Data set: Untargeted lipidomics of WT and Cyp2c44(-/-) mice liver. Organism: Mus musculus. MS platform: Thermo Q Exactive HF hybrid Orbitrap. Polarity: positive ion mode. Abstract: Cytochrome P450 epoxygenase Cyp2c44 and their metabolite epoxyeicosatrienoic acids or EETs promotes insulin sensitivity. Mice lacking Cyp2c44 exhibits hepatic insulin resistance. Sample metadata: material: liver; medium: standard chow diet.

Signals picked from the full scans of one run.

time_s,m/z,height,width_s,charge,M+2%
92,215.1278,3.2e6,29,-,-
92,366.2117,3.1e6,13,-,-
92,300.1440,2.7e6,11,-,-
92,457.2409,2.7e6,16,-,-
92,280.1753,2.6e6,9,-,-
92,439.2303,2.6e6,23,-,-
92,411.1989,2.5e6,16,-,-
92,237.1120,2.4e6,14,-,-
92,441.2090,1.9e6,20,-,-
92,439.1932,1.8e6,16,-,-
92,360.1649,1.7e6,14,-,-
92,336.1652,1.6e6,11,-,-
92,256.1178,1.3e6,8,-,-
92,386.1813,1.2e6,11,-,-
92,307.1522,1.2e6,23,-,-
92,424.2539,1.2e6,21,-,-
92,294.1909,1.1e6,11,-,-
92,278.1959,1.1e6,10,-,-
92,270.1334,1.0e6,8,-,-
93,276.1804,7.0e6,17,-,-
93,372.2010,5.9e6,21,-,-
93,390.2483,5.2e6,35,1,-
93,209.1170,4.4e6,16,-,-
93,374.1804,3.7e6,15,-,-
93,229.1070,3.5e6,11,-,-
93,369.1890,3.2e6,20,-,-
93,285.1327,3.2e6,12,-,-
93,352.1963,3.1e6,17,-,-
93,476.2484,3.1e6,28,-,-
93,418.2071,3.0e6,20,-,-
93,281.1377,3.0e6,17,-,-
93,330.1542,2.7e6,15,-,-
93,339.1204,2.4e6,11,-,-
93,259.1539,2.3e6,11,-,-
93,448.2173,2.0e6,21,-,-
93,437.2145,1.9e6,19,-,-
93,467.2242,1.4e6,14,-,-
93,317.1596,1.3e6,14,-,-
93,389.2165,1.3e6,12,-,-
93,204.1228,1.3e6,13,-,-
